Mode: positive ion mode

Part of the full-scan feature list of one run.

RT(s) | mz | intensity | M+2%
74 | 277.116 | 3.3e1 | -
74 | 145.050 | 1.7e1 | -
74 | 588.075 | 1.6e1 | -
74 | 138.051 | 1.4e1 | -
75 | 157.013 | 3.0e1 | -
75 | 123.042 | 2.1e1 | -
76 | 397.042 | 2.4e1 | -
76 | 265.007 | 1.3e1 | -
76 | 113.966 | 2.7e1 | -
76 | 476.160 | 1.9e1 | -
76 | 138.054 | 1.5e1 | -
77 | 514.128 | 5.7e1 | -
77 | 396.039 | 4.6e1 | -
77 | 133.062 | 2.5e1 | -
78 | 127.039 | 3.7e1 | -
78 | 134.046 | 1.9e1 | -
79 | 273.991 | 1.3e1 | -
79 | 356.155 | 5.2e1 | -
79 | 308.092 | 4.9e1 | -
79 | 338.099 | 3.0e1 | -
80 | 124.038 | 5.6e1 | -
80 | 189.037 | 3.3e1 | -
80 | 157.014 | 3.1e1 | -
80 | 589.070 | 2.2e1 | -
80 | 129.017 | 5.5e1 | -
80 | 275.990 | 2.9e1 | -
80 | 407.988 | 1.4e1 | -
81 | 147.032 | 1.2e1 | -
81 | 139.002 | 4.4e1 | -
81 | 230.996 | 2.9e1 | -
81 | 124.046 | 1.5e1 | -
82 | 165.057 | 3.5e1 | -
82 | 392.965 | 1.3e1 | -
83 | 123.044 | 3.4e1 | -
83 | 307.030 | 2.5e1 | -
83 | 276.116 | 1.9e1 | -
84 | 130.967 | 1.7e1 | -
84 | 104.105 | 5.0e1 | -
84 | 158.962 | 2.6e1 | -
85 | 104.052 | 3.7e1 | -
85 | 102.054 | 1.8e1 | -
85 | 314.967 | 1.3e1 | -
85 | 492.175 | 1.2e1 | -
85 | 189.037 | 2.8e1 | -
85 | 287.980 | 1.5e1 | -
85 | 433.963 | 1.4e1 | -
86 | 123.048 | 3.5e1 | -
86 | 175.015 | 1.2e1 | -
87 | 147.076 | 1.9e1 | -
87 | 391.974 | 1.7e1 | -
87 | 118.084 | 1.4e1 | -
87 | 113.964 | 2.1e1 | -
87 | 127.036 | 1.5e1 | -
88 | 230.995 | 2.6e1 | -
88 | 201.959 | 1.5e1 | -
88 | 277.037 | 4.5e1 | -
88 | 348.075 | 1.7e1 | -
88 | 133.061 | 1.3e1 | -
89 | 664.114 | 5.0e1 | -
89 | 115.040 | 2.4e1 | -
89 | 244.994 | 2.4e1 | -
89 | 461.980 | 2.0e1 | -
89 | 601.069 | 1.3e1 | -
89 | 449.967 | 5.8e1 | -
89 | 141.018 | 5.1e1 | -
89 | 227.018 | 4.0e1 | -
89 | 187.030 | 1.8e1 | -
89 | 332.555 | 1.6e1 | -
89 | 123.007 | 1.5e1 | -
90 | 450.986 | 6.6e1 | -
90 | 125.022 | 5.5e1 | -
90 | 165.052 | 5.0e1 | -
90 | 148.066 | 4.7e1 | -
90 | 462.983 | 3.5e1 | -
90 | 426.012 | 1.5e1 | -
90 | 148.058 | 3.6e1 | -
90 | 247.126 | 3.0e1 | -
91 | 215.014 | 6.1e1 | -
91 | 147.031 | 5.2e1 | -
91 | 391.979 | 3.7e1 | -
91 | 175.109 | 1.6e1 | -
91 | 111.009 | 6.6e1 | -
91 | 189.122 | 4.6e1 | -
91 | 589.071 | 2.5e1 | -
91 | 248.035 | 2.1e1 | -
92 | 263.957 | 3.3e1 | -
92 | 287.977 | 3.0e1 | -
92 | 175.022 | 2.9e1 | -
92 | 406.145 | 2.4e1 | -
92 | 193.040 | 1.8e1 | -
92 | 147.075 | 1.8e1 | -
92 | 102.091 | 1.9e1 | -
93 | 335.944 | 3.3e1 | -
93 | 674.167 | 2.6e1 | -
93 | 673.189 | 4.7e1 | -
94 | 229.152 | 3.9e1 | -
96 | 130.966 | 2.1e1 | -
96 | 346.128 | 1.7e1 | -
97 | 155.007 | 1.4e1 | -
97 | 337.594 | 1.3e1 | -
